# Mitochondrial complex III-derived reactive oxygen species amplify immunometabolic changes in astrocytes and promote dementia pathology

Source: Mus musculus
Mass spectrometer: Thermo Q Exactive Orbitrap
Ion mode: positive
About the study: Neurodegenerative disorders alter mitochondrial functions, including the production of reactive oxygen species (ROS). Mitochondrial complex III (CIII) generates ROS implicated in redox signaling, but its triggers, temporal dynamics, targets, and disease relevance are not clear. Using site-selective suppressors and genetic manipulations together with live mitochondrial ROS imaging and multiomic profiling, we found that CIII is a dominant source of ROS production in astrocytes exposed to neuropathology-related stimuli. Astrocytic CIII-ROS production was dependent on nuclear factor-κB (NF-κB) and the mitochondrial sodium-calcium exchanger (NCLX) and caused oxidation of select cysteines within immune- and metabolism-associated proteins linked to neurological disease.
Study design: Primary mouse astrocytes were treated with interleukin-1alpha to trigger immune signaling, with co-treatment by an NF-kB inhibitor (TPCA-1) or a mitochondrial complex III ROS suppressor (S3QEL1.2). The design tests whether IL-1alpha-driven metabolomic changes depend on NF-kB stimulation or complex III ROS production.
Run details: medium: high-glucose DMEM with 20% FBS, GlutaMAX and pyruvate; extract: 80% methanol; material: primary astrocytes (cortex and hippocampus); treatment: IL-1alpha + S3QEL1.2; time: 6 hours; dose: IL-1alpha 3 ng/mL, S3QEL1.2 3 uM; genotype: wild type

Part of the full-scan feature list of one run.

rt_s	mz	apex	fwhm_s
979	253.096	5.6e4	33
979	279.091	5.1e4	30
979	992.219	4.7e4	11
979	295.065	4.4e4	28
979	131.129	3.7e4	19
979	569.141	3.7e4	15
979	368.195	3.2e4	20
979	198.098	3.1e4	24
980	102.128	1.4e5	384
980	336.091	5.9e4	24
980	175.092	5.7e4	21
980	117.074	4.3e4	25
980	175.059	4.0e4	14
980	168.123	3.8e4	92
980	131.101	3.3e4	13
980	157.097	3.3e4	100
980	391.052	3.2e4	23
981	415.036	1.0e5	30
981	257.109	7.8e4	28
981	511.011	6.7e4	24
981	329.005	4.6e4	97
982	175.106	1.7e5	18
982	170.096	1.6e5	417
982	204.044	8.6e4	139
982	118.082	4.4e4	23
982	207.077	4.0e4	76
982	164.143	3.8e4	134
984	415.023	5.1e4	27
984	147.055	3.8e4	82
985	393.041	1.2e5	29
985	155.081	4.3e4	154
985	339.041	3.6e4	28
985	188.128	3.5e4	18
985	826.933	3.3e4	22
986	317.047	5.1e4	27
986	119.083	3.2e4	87
989	188.091	3.4e4	77
990	108.044	5.4e4	355
990	901.836	3.6e4	18
991	414.884	4.4e4	79
993	179.093	6.4e4	73
993	161.117	4.0e4	227
993	826.766	3.9e4	12
994	190.138	1.4e5	23
994	89.060	6.8e4	375
994	382.865	3.7e4	26
995	300.983	7.0e4	77
995	416.872	4.3e4	30
997	902.109	4.4e4	16
997	236.998	3.4e4	75
997	140.070	3.2e4	72
998	222.000	8.7e4	102
998	118.082	4.7e4	17
998	379.915	4.1e4	68
999	309.094	6.1e4	68
1002	90.055	3.7e5	89
1002	380.857	6.1e4	68
1002	357.933	4.8e4	71
1004	902.019	3.5e4	14
1010	118.082	4.5e4	63
1010	276.071	4.2e4	12
1011	130.050	2.6e5	105
1011	665.127	4.0e4	10
1012	304.066	1.3e5	13
1012	366.040	1.2e5	14
1012	464.017	1.0e5	14
1012	360.032	9.8e4	14
1021	240.011	7.4e4	80
1021	210.100	4.0e4	81
1023	118.083	4.2e4	32
1024	337.933	5.2e4	76
1024	427.931	3.6e4	70
1025	88.112	1.8e5	382
1027	156.102	3.1e4	76
1028	198.000	6.1e4	104
1029	158.922	7.6e4	68
1029	313.933	6.0e4	78
1031	300.891	9.9e4	70
1031	203.006	5.1e4	81
1031	394.883	5.0e4	77
1035	278.880	3.5e4	67
1035	901.836	3.1e4	21
1036	331.944	7.9e4	72
1037	183.974	1.8e5	71
1037	355.944	6.5e4	68
1037	118.090	4.3e4	21
1039	240.924	1.1e5	72
1039	412.894	8.3e4	72
1039	374.903	4.7e4	67
1039	434.876	3.7e4	68
1039	438.853	3.1e4	67
1040	263.027	9.4e4	99
1040	293.988	6.6e4	70
1040	341.959	3.2e4	66
1040	322.965	3.2e4	71
1041	460.836	5.7e4	66
1041	340.884	4.1e4	68
1041	228.064	3.9e4	77
1043	234.077	1.5e5	75
1044	203.060	1.4e5	113
